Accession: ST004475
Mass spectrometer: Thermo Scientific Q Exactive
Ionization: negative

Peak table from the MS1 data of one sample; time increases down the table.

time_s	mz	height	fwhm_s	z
77	435.269	5.9e4	3	-
78	203.023	3.3e5	13	-
78	456.182	2.3e5	6	-
78	115.004	1.4e5	10	-
78	224.023	1.2e5	9	-
78	118.030	9.6e4	11	-
78	128.933	6.7e4	4	-
78	102.028	6.6e4	8	-
78	219.087	2.7e5	9	-
78	164.035	1.8e5	9	-
78	189.077	1.6e5	9	-
78	172.098	1.1e5	13	-
78	125.061	9.8e4	10	-
78	115.921	9.5e4	6	-
78	136.991	9.0e4	11	-
78	156.001	8.9e4	20	-
78	78.959	8.2e4	9	-
78	127.051	7.7e4	18	-
78	79.957	5.9e4	23	-
79	129.019	3.6e5	10	-
79	114.936	2.8e5	3	-
79	187.061	2.3e5	9	-
79	127.997	1.9e5	15	-
79	381.009	1.8e5	8	-
79	201.822	1.7e5	4	-
79	172.040	1.4e5	21	-
79	143.035	1.3e5	10	-
79	345.015	1.3e5	7	-
79	484.213	9.5e4	6	-
79	126.936	9.0e4	7	-
79	127.015	8.6e4	16	-
79	166.051	8.4e4	12	-
79	154.051	6.9e4	7	-
79	816.576	6.2e4	6	-
79	316.979	5.9e4	6	-
79	88.997	5.5e4	7	-
79	186.085	5.4e4	6	-
79	134.036	5.3e4	5	-
79	220.996	1.7e5	10	-
79	130.051	1.7e5	12	-
79	387.026	1.5e5	7	-
79	239.033	1.3e5	7	-
79	90.028	1.3e5	14	-
79	158.989	1.3e5	13	-
79	110.025	1.2e5	14	-
79	144.067	1.2e5	17	-
79	131.035	1.2e5	26	-
79	199.823	9.5e4	3	-
79	450.175	9.1e4	4	-
79	150.902	8.5e4	6	-
79	153.982	8.2e4	6	-
79	169.850	8.2e4	4	-
79	87.045	7.8e4	9	-
79	232.975	7.3e4	12	-
79	463.012	7.1e4	6	-
79	365.031	7.0e4	6	-
79	155.046	5.9e4	10	-
79	171.020	5.3e4	5	-
80	143.915	3.7e5	7	-
80	202.026	3.0e5	13	-
80	147.066	2.4e5	9	-
80	283.028	2.0e5	10	-
80	159.030	1.3e5	7	-
80	255.010	1.2e5	9	-
80	841.579	9.8e4	14	-
80	83.050	9.4e4	7	-
80	108.022	7.7e4	10	-
80	338.999	7.7e4	5	-
80	215.002	7.2e4	3	-
80	153.017	7.1e4	9	-
80	125.024	6.8e4	13	-
80	352.945	5.7e4	3	-
80	125.055	5.6e4	13	-
80	114.936	2.3e5	7	-
80	116.935	1.4e5	7	-
80	183.005	1.2e5	15	-
80	92.034	1.2e5	13	-
80	94.972	1.2e5	14	-
80	161.045	1.2e5	18	-
80	219.007	8.8e4	11	-
80	144.992	8.3e4	7	-
80	239.013	6.2e4	9	-
80	365.118	5.6e4	3	-
81	92.025	6.0e4	9	-
81	864.575	5.8e4	5	-
82	243.992	7.8e4	6	-
82	75.029	6.1e4	15	-
82	155.083	4.8e4	7	-
82	367.243	2.4e5	17	-
82	182.009	1.0e5	12	-
82	77.015	9.7e4	14	-
82	140.036	5.8e4	12	-
83	165.837	2.1e5	16	-
83	121.944	1.3e5	10	-
83	83.050	7.2e4	8	-
83	168.103	4.8e4	3	-
83	143.868	1.6e5	4	-
83	191.857	1.2e5	5	-
83	219.855	1.2e5	7	-
83	221.852	1.1e5	5	-
